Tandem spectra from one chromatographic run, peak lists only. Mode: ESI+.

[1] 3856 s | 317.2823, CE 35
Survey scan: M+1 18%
mz = [299.2516,281.2870,263.2469,245.2903,269.2908,109.0606,94.9145,135.0962,123.1012,221.2024,239.2678,121.0338,137.1068,133.0708,149.0820,237.2822]
intensity = [100,71,9,3,3,2,2,2,1,1,1,1,1,1,1,1]

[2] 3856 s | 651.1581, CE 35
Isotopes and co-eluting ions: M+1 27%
mz = [271.0669,519.1217,520.1478,272.0399,565.1017,433.1431,566.2368,633.1544,475.1267,634.2915,403.2224,619.2921,607.5263,434.0256,501.1706,476.1525]
intensity = [100,62,34,29,8,5,3,3,2,2,2,1,1,1,1,1]

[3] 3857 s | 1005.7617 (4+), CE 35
mz = [1091.8752,923.2958,1092.7476,1228.2490,1142.2167,917.8799,918.6674,1141.4628,868.1075,1384.0692,781.6694,917.2067,1142.9570,1384.7823,1081.0127,867.1460,1199.0509,1229.0740,985.9062,924.1404,1199.7288,1090.9744,810.7493,1249.9485,868.8909,956.5917,1130.6460,1078.4487]
intensity = [100,73,61,55,52,47,37,35,32,32,31,29,22,20,15,15,14,14,14,14,13,12,12,12,12,11,11,9]

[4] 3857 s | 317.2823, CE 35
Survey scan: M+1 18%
mz = [299.3024,281.2836,300.3439,282.3121,263.3119,251.2528,245.2493,108.9825,239.2945,120.9617,269.3053,94.9637,133.1023,123.1330,137.0806,135.1053,221.2756,252.3003]
intensity = [100,66,25,17,8,4,3,2,2,2,2,2,2,2,1,1,1,1]

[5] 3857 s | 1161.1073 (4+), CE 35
mz = [1349.2568,886.8068,1349.8999,973.2690,1434.9636,1385.2920,836.9261,1485.0546,1348.5771,972.2844,1485.9066,936.7678,1435.7137,1541.5341,887.5359,1347.9279,937.6620,836.0532,779.9623,1542.4333,1598.7257,922.3315,964.0427,879.4362,1627.5909,1434.1346,1350.6726,928.1843]
intensity = [100,69,67,65,57,51,45,39,30,28,25,22,19,18,17,16,15,13,13,12,12,10,10,10,9,9,9,8]

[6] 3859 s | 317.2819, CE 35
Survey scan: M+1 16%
mz = [299.2595,281.3001,233.2849,95.0157,221.2149,239.2804,123.0545,121.0776,109.0559,137.1163,135.1249,243.2337,147.0637]
intensity = [100,71,2,2,2,2,2,2,2,1,1,1,1]

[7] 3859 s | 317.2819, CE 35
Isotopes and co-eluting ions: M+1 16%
mz = [299.2894,281.3046,300.3574,282.3100,251.2817,245.3038,269.2724,239.1690,221.2025,108.9895,94.9940,123.1045,135.0698,121.1329,137.0933,133.1012]
intensity = [100,66,12,9,4,3,2,2,2,2,2,2,1,1,1,1]

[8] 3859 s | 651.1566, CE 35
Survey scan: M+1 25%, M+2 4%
mz = [271.0785,519.1509,272.1523,520.2476,433.2427,565.0925,633.3292,403.1931,566.1902,476.1371,475.3141,634.3611,607.2899,619.4042]
intensity = [100,69,33,33,5,4,4,3,3,2,2,2,1,1]

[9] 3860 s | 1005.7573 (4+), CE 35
mz = [1092.1582,1228.3099,1142.3423,1092.8538,1091.4294,1141.4700,923.4373,917.2440,867.5725,1384.0122,918.0117,918.6399,1227.4048,1384.8815,1143.1725,1198.9775,868.3958,782.5972,1249.4900,985.9673,781.0513,948.0564,1229.2787,991.6879,1199.8230,956.4395,1081.6194,922.5627]
intensity = [100,74,55,55,51,46,45,44,38,37,25,22,21,21,20,20,20,20,19,17,17,16,16,16,15,14,13,12]

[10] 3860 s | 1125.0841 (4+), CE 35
mz = [1535.6282,1534.7996,714.1636,1023.8063,657.1289,1378.4845,870.2676,1534.1880,1379.3673,1591.7112,713.2304,704.6774,656.2789,600.2452,1536.5895,1426.9572,599.1206,1248.8231,1425.9672,591.4308,1427.7648,869.1133,1380.4056,1198.6981,714.9496,1061.5793,705.5400,918.7354]
intensity = [100,53,33,17,13,11,10,10,9,9,9,7,5,5,5,4,4,4,4,4,3,3,3,3,3,2,2,2]

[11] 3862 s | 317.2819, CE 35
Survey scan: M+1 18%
mz = [299.2717,281.3268,263.2773,300.3690,251.2942,245.2760,269.3032,94.9663,109.0083,135.1318,121.1140,123.1155,137.1112,133.0601]
intensity = [100,65,9,8,4,3,2,2,2,2,2,1,1,1]

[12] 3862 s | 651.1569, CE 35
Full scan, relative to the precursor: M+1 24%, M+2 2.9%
mz = [271.0914,519.1129,565.0701,433.0615,475.2890,618.3779,403.2754,633.2798,632.5430,501.1987,313.1935]
intensity = [100,69,7,5,5,2,2,2,1,1,1]

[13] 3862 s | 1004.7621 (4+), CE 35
mz = [1091.3228,1141.1707,867.0912,917.5957,1227.4957,781.2085,1226.6714,922.7477,916.9552,1090.4884,1197.9237,1248.8010,810.0963,1382.5969,1198.9624,916.2924,781.9637,1142.1746,984.8212,956.4956,1017.0953,827.6832,601.7203,625.4459,1092.2257,759.6669,1232.5656,1250.5195]
intensity = [100,75,56,53,46,34,32,30,27,18,15,11,9,7,6,6,5,5,5,5,5,4,4,4,4,4,4,4]

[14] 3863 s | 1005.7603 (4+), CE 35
mz = [1141.9583,917.6403,1092.0892,1227.7468,1091.4314,1092.9143,1142.7346,867.3785,923.7095,918.6310,1198.8821,1228.5490,781.4866,1384.2418,1229.4258,810.3297,782.5024,868.2209,1199.6904,1385.2451,923.0109,1169.3881,985.7407,1080.6956,1250.5330,1249.2455,1018.7810,1082.0679]
intensity = [100,74,65,55,42,38,28,26,25,24,24,21,19,18,16,15,15,13,13,12,12,9,9,8,8,8,7,7]

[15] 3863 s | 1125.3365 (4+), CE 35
mz = [1535.5499,1534.7712,713.6019,1536.3739,714.4852,1023.9368,1379.5404,705.2947,869.8059,656.5830,1427.8925,657.3608,599.8507,1378.6525,1592.9485,1592.2634,1024.6550,1000.2129,633.5007,647.8004,1313.7893,1426.7384,736.7432,1239.8093,1538.2367,658.0386,1237.8191,1350.7404]
intensity = [100,38,28,26,23,22,15,8,8,8,8,7,7,6,5,4,4,4,3,3,3,3,3,2,2,2,2,2]

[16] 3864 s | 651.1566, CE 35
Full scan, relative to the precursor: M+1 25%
mz = [271.0756,519.1883,565.2280,433.1701,475.2281,403.2312,633.2316,618.3907,313.1870,632.2610,501.2777]
intensity = [100,65,7,5,4,2,2,2,2,1,1]

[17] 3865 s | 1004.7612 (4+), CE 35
mz = [1091.3512,917.2371,1140.9756,922.7875,1141.8943,1227.2332,867.0459,781.0360,1197.8771,867.7565,1090.3960,1383.6750,916.3131,1248.6687,866.2568,1228.3191,1198.5549,1249.5431,1226.3943,922.0552,1201.4209,781.9607,624.8293,908.2216,801.4641,1148.9103,986.2317,1845.1730]
intensity = [100,93,60,50,46,45,29,27,22,21,18,18,16,15,14,12,11,10,10,9,8,8,8,8,8,7,7,7]

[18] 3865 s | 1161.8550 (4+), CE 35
mz = [1349.9224,1349.1964,973.5699,1435.9047,972.7683,1435.2474,1485.5109,937.6488,1385.1373,886.8586,887.5762,1385.9098,837.1666,936.9019,1542.7296,1348.2958,779.7630,935.9330,923.0857,1627.7042,916.5042,1543.5807,928.4502,836.2212,880.7400,879.9175,858.6218,1599.8984]
intensity = [100,93,51,49,48,46,42,42,41,37,37,35,29,19,19,18,13,9,8,8,7,7,7,7,6,6,6,6]

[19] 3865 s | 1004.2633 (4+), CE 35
mz = [1197.6493,1226.4338,1090.6068,916.3032,1227.2017,1381.6450,1225.5862,985.6130,1383.3932,759.9668,751.2340,940.3313,1382.6560,1196.3456,810.1398,907.4000,887.5267,1230.4011,509.2872,1140.4792,519.0687,856.3992,1091.2161,886.8562,1034.6659,927.4583,569.3341,748.2426]
intensity = [100,80,66,39,38,37,36,34,25,25,24,24,23,23,23,23,23,22,20,20,16,15,14,14,14,13,12,12]

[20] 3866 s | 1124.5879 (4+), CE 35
mz = [1535.3270,1536.1096,1534.6304,713.7542,714.4197,1023.9414,657.2414,1380.0142,1024.6863,1378.9299,1592.3339,1427.7411,705.1419,647.8516,1426.7787,1061.5868,1062.3879,869.8066,656.3647,870.5980,601.0388,1592.9675,1429.2413,1313.4885,1000.3462,1425.7799,577.5215,715.0927]
intensity = [100,84,47,31,29,24,21,14,12,10,9,8,8,8,7,6,6,5,5,5,4,4,4,4,3,3,3,3]

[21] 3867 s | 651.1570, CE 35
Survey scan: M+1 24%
mz = [271.0918,519.1695,565.1973,433.1973,475.2675,618.2429,403.0930,633.2023,501.1585]
intensity = [100,69,6,5,4,2,2,1,1]

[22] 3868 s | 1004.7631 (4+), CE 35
mz = [1091.1611,1226.8622,1141.2363,916.7577,917.5890,922.6613,1092.2941,780.8145,866.7034,1142.1703,1016.7329,1017.7017,1227.8584,810.5168,1199.3313,923.3394,1198.1989,781.6466,809.5349,1249.5208,1248.8044,849.2864,584.1815,623.6890,799.0309,858.0742,1382.7830,784.5560]
intensity = [100,39,36,35,29,19,15,13,12,10,9,9,9,9,7,7,7,6,5,5,5,5,5,5,4,4,4,4]

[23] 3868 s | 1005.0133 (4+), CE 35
mz = [1091.7363,1227.3409,1090.8915,1141.8777,917.5436,1141.0697,916.8943,1383.7562,918.2019,866.8605,1228.3499,1249.5757,810.2401,867.5841,1198.4519,1248.5612,781.5917,923.2139,1383.1366,922.5114,1384.5746,985.1711,956.4192,991.7504,780.4473,811.0607,1232.5848,908.6586]
intensity = [100,99,68,67,54,51,38,25,25,23,22,21,21,16,16,16,13,13,12,11,11,11,11,10,9,9,8,8]

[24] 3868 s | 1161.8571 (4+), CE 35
mz = [1349.9496,973.3005,1349.0920,1385.5377,1435.1725,887.2546,936.9205,1436.1786,1485.1378,1542.1200,836.9047,886.4618,1485.8071,837.5228,1384.7794,972.5272,937.6012,780.4377,779.6656,830.1545,878.4331,1692.2711,1693.1461,1150.3278,922.6536,923.6881,888.0785,1386.4320]
intensity = [100,69,68,48,47,39,35,32,27,23,19,18,18,15,15,15,15,14,12,11,11,10,9,8,8,8,7,6]

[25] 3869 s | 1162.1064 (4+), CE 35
mz = [1350.0603,1349.1753,972.8536,1385.8561,973.6995,1435.8646,1485.6306,887.2710,937.5638,1384.9559,1435.0162,936.9297,779.9016,837.2833,886.6105,1486.4248,1542.2898,1351.2115,915.8453,880.3553,1542.9603,1387.1014,780.8863,629.8651,887.9005,1484.7172,1627.2310,963.7961]
intensity = [100,74,48,44,43,42,27,25,24,24,23,21,18,15,15,14,13,9,9,9,8,7,6,6,6,5,5,5]

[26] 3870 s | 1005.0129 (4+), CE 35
mz = [1091.7075,917.1583,922.7800,1227.5676,1141.7278,1141.1118,781.2731,867.3324,1090.9717,1249.7013,918.0836,1383.2531,867.9531,1198.2983,866.6552,1228.3682,1248.9275,1092.5776,781.9302,1250.5277,810.3206,982.6055,813.7555,1198.9546,923.6060,1034.5266,1114.3042,1017.0278]
intensity = [100,99,81,80,51,50,40,39,30,23,19,17,16,13,12,12,12,12,12,11,11,9,8,8,7,7,7,7]

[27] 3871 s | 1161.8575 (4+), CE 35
mz = [1349.8591,973.1018,1348.9146,1435.5972,1385.7365,1384.7672,937.2017,886.6531,1485.1613,837.0170,779.7448,887.5220,1542.4568,1627.3037,1434.6573,1485.9437,974.2394,922.7297,880.2992,1436.5045,1455.7557,878.3687,964.2393,695.6425,1373.3502,1350.7238,780.7435,937.9646]
intensity = [100,88,75,61,48,33,32,29,26,23,19,17,16,15,14,13,12,9,8,8,7,7,7,7,6,6,6,6]

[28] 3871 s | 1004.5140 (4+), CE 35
mz = [1090.9982,1227.0759,1140.5415,1382.8141,916.5610,1141.5850,986.4927,922.5017,780.6195,921.6345,1091.8790,1249.5427,867.3447,1197.2449,575.2473,1197.9912,781.4681,1089.4041,810.1923,782.3290,485.5976,800.6626,1383.4188,778.2681,917.4796,823.6183,960.6147,733.5160]
intensity = [100,78,66,45,42,33,33,30,30,28,28,25,19,19,18,17,17,15,15,13,13,12,10,10,9,9,8,8]

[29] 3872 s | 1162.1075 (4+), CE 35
mz = [1349.8854,973.3254,1349.0107,1436.0100,1385.9941,887.2041,936.9940,1385.1218,937.7928,1485.6073,837.6221,1435.1996,1486.3932,780.4888,836.7325,974.3888,972.3029,887.9608,1542.9653,779.7046,1350.9960,915.6248,949.5208,1387.0370,1434.5045,878.5406,923.4353,1542.3102]
intensity = [100,79,58,43,39,36,29,24,21,18,16,14,13,12,11,11,10,10,9,8,7,7,6,6,6,6,5,5]

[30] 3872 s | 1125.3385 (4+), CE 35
mz = [1535.1646,1535.9838,1024.2582,713.6884,657.0938,1379.6663,714.6740,1023.6332,1536.9979,656.0533,1426.9064,1593.2084,1062.2069,1592.1923,704.7658,599.3851,705.5231,1427.8749,1201.0801,1048.5066,600.3944,699.9347,1425.7728,1388.9415,648.5001,1378.6053,1649.9161,740.8788]
intensity = [100,59,29,29,20,16,11,10,10,9,7,7,6,6,6,5,5,5,4,4,3,3,3,3,3,3,3,3]

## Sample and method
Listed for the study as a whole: Petroselinum crispum, blank sample
Acquired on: LTQ-FT (Thermo Fisher Scientific)
Sample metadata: treatment: cultivation shelf grown, 15N labeled; tissue: shoot; cultivar: Paramount
Title: LC-MS analysis of parsley
Repository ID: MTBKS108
